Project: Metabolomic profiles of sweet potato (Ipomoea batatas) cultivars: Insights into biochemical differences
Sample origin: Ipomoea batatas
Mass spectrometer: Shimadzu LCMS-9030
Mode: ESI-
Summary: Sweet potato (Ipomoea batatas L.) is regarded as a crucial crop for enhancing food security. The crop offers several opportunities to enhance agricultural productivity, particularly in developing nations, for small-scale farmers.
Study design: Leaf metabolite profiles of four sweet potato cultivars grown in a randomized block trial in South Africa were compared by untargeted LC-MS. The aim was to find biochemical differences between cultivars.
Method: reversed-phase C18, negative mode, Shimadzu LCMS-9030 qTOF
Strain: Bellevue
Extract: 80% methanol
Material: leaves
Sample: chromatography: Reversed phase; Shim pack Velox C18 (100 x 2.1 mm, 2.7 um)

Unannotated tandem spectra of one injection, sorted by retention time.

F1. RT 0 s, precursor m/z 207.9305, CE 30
over 30%: m/z 164.8292

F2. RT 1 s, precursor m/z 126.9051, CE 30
over 30%: m/z 126.9047

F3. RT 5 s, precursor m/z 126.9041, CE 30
over 30%: m/z 126.9054

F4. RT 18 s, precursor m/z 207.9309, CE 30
over 30%: m/z 167.0681

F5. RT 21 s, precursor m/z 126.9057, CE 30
over 30%: m/z 126.9058

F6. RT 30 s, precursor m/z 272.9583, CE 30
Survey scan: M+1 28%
over 30%: m/z 130.9820, 114.9881

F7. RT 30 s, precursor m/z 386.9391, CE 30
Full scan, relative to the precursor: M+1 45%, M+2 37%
over 30%: m/z 158.9786, 114.9883

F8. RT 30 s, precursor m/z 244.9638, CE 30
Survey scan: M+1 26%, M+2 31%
over 30%: m/z 114.9887

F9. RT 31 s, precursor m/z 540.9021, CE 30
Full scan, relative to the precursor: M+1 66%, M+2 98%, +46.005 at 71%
over 30%: m/z 244.9633, 158.9783, 114.9882

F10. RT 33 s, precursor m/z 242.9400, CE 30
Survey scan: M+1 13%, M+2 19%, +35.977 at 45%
over 30%: m/z 114.9882
5 to 30%: m/z 130.9836

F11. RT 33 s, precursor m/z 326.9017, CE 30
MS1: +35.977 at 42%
over 30%: m/z 114.9882
5 to 30%: m/z 158.9778, 130.9827

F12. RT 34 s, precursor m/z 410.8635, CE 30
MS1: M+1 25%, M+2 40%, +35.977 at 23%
over 30%: m/z 158.9780, 114.9883
5 to 30%: m/z 130.9827

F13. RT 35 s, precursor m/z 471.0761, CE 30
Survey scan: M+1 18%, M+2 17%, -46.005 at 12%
over 30%: m/z 341.1084, 179.0576, 161.0441, 128.9586
5 to 30%: m/z 172.9240, 113.0233

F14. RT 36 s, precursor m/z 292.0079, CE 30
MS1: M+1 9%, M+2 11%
over 30%: m/z 191.0566
5 to 30%: m/z 127.0386, 111.0458
up to 5%: m/z 173.0462, 171.0292, 137.0248, 109.0295

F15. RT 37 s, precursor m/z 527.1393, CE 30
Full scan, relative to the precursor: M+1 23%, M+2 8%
over 30%: m/z 185.0219
5 to 30%: m/z 110.9852
up to 5%: m/z 152.9935

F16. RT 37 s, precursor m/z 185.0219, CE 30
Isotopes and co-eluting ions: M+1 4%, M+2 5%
over 30%: m/z 110.9849

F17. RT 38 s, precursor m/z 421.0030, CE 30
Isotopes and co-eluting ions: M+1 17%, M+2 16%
over 30%: m/z 191.0564, 191.0199, 111.0083
5 to 30%: m/z 129.0191

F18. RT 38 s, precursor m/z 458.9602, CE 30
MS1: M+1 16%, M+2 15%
over 30%: m/z 191.0568, 191.0197, 111.0080

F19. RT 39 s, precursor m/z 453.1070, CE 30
over 30%: m/z 317.0536, 110.9869
5 to 30%: m/z 188.0137

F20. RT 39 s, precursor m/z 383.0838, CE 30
over 30%: m/z 191.0559

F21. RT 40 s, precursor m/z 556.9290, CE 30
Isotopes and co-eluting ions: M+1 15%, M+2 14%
over 30%: m/z 191.0199, 111.0083
5 to 30%: m/z 190.6583

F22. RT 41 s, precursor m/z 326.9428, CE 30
over 30%: m/z 111.0085
5 to 30%: m/z 191.0568, 129.0184

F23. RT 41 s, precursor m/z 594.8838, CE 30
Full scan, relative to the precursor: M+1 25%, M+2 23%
over 30%: m/z 191.0205
5 to 30%: m/z 392.9069, 111.0093

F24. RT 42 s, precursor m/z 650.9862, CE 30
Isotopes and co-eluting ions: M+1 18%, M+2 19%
over 30%: m/z 191.0195
5 to 30%: m/z 458.9568
up to 5%: m/z 191.1157

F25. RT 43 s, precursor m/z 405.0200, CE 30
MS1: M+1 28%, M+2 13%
over 30%: m/z 196.9936, 168.9995, 125.0095, 111.0081
5 to 30%: m/z 301.0420, 211.0094, 191.0208, 167.0199, 126.9902

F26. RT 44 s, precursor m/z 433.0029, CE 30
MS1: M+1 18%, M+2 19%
over 30%: m/z 191.0198, 111.0086

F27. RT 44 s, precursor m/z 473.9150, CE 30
over 30%: m/z 212.9854

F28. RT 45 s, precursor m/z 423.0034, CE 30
over 30%: m/z 191.0200, 111.0085
5 to 30%: m/z 206.9449, 113.0108

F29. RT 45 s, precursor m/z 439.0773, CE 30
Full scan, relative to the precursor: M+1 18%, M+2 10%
over 30%: m/z 191.0533

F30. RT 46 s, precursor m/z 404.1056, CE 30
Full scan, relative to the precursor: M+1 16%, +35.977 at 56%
over 30%: m/z 178.2147, 165.3098

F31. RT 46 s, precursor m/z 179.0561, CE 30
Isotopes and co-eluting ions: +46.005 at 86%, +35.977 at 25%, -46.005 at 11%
over 30%: m/z 143.6463

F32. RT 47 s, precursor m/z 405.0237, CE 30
over 30%: m/z 196.9944, 191.0197, 168.9990, 125.0081, 111.0077
5 to 30%: m/z 301.0406, 231.0373, 229.0570, 191.0568

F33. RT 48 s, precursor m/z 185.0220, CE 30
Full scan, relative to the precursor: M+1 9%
over 30%: m/z 110.9833

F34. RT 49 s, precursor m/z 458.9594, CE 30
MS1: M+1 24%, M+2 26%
over 30%: m/z 191.0577, 191.0200, 117.0176, 111.0084

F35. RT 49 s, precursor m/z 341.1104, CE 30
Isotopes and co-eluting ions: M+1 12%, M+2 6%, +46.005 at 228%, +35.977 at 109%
over 30%: m/z 181.0484

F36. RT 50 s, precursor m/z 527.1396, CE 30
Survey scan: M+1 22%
over 30%: m/z 185.0217
5 to 30%: m/z 192.9343, 131.6035, 110.9835

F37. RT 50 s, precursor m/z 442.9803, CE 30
over 30%: m/z 111.0082

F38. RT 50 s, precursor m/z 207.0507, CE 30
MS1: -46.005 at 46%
over 30%: m/z 109.0285

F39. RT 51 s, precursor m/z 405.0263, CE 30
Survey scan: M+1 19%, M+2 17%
over 30%: m/z 191.0185, 168.9988, 125.0102, 111.0084
5 to 30%: m/z 229.0578, 196.9944, 191.0555

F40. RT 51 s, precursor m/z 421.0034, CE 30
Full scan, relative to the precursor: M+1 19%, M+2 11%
over 30%: m/z 191.0191, 111.0084
5 to 30%: m/z 191.0574, 173.0081, 129.0202

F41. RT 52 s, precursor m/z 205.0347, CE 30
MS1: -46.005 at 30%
over 30%: m/z 169.4816

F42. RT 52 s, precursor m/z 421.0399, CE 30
over 30%: m/z 191.0545, 191.0201, 111.0088
5 to 30%: m/z 129.0193

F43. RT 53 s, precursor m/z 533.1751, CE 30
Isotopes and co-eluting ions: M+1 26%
over 30%: m/z 191.0559

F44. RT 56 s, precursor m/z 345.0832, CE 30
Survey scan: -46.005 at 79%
over 30%: m/z 137.0244

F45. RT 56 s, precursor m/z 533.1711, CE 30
over 30%: m/z 191.0560

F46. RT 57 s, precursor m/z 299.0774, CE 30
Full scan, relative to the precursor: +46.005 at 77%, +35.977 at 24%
over 30%: m/z 126.9052

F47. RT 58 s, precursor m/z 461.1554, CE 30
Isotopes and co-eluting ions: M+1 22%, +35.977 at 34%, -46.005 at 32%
over 30%: m/z 253.2288, 164.1099

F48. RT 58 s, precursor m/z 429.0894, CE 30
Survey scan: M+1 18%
over 30%: m/z 191.0560

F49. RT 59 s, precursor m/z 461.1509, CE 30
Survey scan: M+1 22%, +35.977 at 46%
over 30%: m/z 179.0556

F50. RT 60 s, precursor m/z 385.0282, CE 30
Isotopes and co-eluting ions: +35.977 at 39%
over 30%: m/z 153.0214

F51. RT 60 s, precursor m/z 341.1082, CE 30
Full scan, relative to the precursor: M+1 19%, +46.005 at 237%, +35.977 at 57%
over 30%: m/z 307.6495, 161.0226, 153.0195

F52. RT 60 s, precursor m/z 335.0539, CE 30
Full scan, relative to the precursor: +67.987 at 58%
over 30%: m/z 137.0222, 113.0237

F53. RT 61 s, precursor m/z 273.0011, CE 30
over 30%: m/z 142.3280

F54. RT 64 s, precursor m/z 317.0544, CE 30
over 30%: m/z 225.0057

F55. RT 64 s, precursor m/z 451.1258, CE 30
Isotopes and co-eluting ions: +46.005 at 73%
over 30%: m/z 289.0782

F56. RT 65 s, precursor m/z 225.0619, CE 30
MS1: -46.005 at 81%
over 30%: m/z 126.8855

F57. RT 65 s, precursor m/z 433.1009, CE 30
over 30%: m/z 212.3430, 168.0063
5 to 30%: m/z 383.4144

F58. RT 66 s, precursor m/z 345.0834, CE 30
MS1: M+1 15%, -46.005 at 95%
over 30%: m/z 137.0243
5 to 30%: m/z 106.4342

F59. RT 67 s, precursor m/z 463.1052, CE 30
over 30%: m/z 217.4708

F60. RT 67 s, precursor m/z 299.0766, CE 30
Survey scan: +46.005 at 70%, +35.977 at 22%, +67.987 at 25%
over 30%: m/z 126.9052

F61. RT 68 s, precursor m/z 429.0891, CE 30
over 30%: m/z 191.0555

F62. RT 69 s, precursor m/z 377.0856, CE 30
over 30%: m/z 149.8616

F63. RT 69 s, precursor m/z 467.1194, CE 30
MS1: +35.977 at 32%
over 30%: m/z 153.0184

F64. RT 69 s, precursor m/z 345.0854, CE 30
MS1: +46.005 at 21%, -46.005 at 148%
over 30%: m/z 137.0246

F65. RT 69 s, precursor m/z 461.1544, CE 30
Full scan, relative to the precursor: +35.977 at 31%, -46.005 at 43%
over 30%: m/z 263.0711

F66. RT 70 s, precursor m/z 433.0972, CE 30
over 30%: m/z 168.0065

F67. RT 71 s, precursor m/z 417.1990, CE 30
over 30%: m/z 244.1289

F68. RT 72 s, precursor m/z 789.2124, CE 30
over 30%: m/z 285.0383

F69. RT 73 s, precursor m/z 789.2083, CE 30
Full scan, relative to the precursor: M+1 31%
over 30%: m/z 789.2174, 491.1400, 267.0312

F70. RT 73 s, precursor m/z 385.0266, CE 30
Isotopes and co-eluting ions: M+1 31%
over 30%: m/z 153.0191

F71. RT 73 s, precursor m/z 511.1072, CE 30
over 30%: m/z 247.0237, 229.0144

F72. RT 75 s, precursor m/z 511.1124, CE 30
over 30%: m/z 247.0269, 229.0151
5 to 30%: m/z 471.7949

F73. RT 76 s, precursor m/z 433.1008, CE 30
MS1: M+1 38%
over 30%: m/z 168.0061

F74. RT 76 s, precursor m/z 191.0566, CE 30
over 30%: m/z 168.3186

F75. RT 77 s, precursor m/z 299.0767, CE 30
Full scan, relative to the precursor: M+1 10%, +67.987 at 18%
over 30%: m/z 137.0227, 126.9056
5 to 30%: m/z 136.0140

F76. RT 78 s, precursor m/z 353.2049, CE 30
over 30%: m/z 191.0561, 135.0448
5 to 30%: m/z 179.0350, 134.0369
up to 5%: m/z 173.0454, 161.0226, 111.0448

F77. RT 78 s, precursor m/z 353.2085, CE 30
over 30%: m/z 191.0562, 135.0446
5 to 30%: m/z 179.0346, 134.0366
up to 5%: m/z 173.0453, 161.0244, 127.0401, 111.0442

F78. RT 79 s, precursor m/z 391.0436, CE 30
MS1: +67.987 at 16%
over 30%: m/z 216.9899, 179.0336, 135.0464

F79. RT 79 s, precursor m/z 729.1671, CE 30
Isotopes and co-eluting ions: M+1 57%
over 30%: m/z 375.0703

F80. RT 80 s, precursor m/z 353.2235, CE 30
over 30%: m/z 191.0561, 179.0349, 135.0448
5 to 30%: m/z 134.0372
up to 5%: m/z 173.0456, 161.0238, 127.0397

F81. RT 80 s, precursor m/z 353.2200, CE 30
over 30%: m/z 191.0560, 179.0348, 135.0448
5 to 30%: m/z 191.1405, 134.0368
up to 5%: m/z 173.0453, 161.0241, 111.0448

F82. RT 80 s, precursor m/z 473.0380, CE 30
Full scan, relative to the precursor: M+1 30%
over 30%: m/z 191.0556, 179.0352

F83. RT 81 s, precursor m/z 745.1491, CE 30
over 30%: m/z 391.0447, 375.0719

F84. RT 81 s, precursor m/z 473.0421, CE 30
over 30%: m/z 375.0749, 191.0565, 179.0357

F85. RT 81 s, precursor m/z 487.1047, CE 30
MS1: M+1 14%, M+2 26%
over 30%: m/z 289.0718
5 to 30%: m/z 245.0845, 179.0367, 133.0162

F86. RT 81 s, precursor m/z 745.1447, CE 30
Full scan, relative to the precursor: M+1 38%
over 30%: m/z 391.0439, 375.0720
5 to 30%: m/z 353.0858

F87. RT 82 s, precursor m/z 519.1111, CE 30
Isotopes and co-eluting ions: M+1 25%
over 30%: m/z 289.0742

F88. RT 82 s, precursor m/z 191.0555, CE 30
over 30%: m/z 111.0012

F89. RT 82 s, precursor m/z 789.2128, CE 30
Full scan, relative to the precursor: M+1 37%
over 30%: m/z 789.2148, 627.1611, 447.0987, 285.0422, 267.0317

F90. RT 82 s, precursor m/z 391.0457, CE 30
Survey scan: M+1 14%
over 30%: m/z 216.9903, 179.0342
5 to 30%: m/z 135.0439

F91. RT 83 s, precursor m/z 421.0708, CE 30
over 30%: m/z 375.0703, 201.0166, 179.0354
5 to 30%: m/z 259.0328, 191.0570, 135.0442, 134.0384

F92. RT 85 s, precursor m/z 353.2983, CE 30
over 30%: m/z 191.0560, 179.0348, 135.0448
5 to 30%: m/z 134.0371
up to 5%: m/z 191.1393, 173.0456, 161.0240, 127.0399

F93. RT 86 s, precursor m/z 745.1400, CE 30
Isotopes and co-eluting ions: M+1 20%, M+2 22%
over 30%: m/z 391.0437, 375.0698

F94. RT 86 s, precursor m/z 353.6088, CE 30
over 30%: m/z 192.0595, 191.0561, 180.0378, 136.0486, 135.0445
5 to 30%: m/z 179.0356, 162.0281, 134.0373

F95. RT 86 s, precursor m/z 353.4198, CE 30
over 30%: m/z 191.0560, 135.0447
5 to 30%: m/z 179.0346, 134.0370
up to 5%: m/z 191.1357, 161.0241, 127.0401

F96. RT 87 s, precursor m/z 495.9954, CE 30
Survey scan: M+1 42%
over 30%: m/z 142.6150

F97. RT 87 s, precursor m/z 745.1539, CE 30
over 30%: m/z 391.0458, 375.0695
5 to 30%: m/z 353.0889

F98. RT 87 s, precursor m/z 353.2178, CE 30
over 30%: m/z 191.0561, 179.0345, 135.0448
5 to 30%: m/z 134.0370
up to 5%: m/z 161.0237, 127.0399

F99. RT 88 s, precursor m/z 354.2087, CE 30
over 30%: m/z 192.0598, 191.0566, 180.0382, 179.0350, 136.0482, 135.0444
5 to 30%: m/z 173.0450, 162.0276, 134.0357, 127.0390

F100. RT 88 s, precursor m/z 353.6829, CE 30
over 30%: m/z 192.0599, 191.0562, 180.0380, 136.0486, 135.0443
5 to 30%: m/z 179.0348, 174.0475, 173.0442, 162.0269, 134.0366
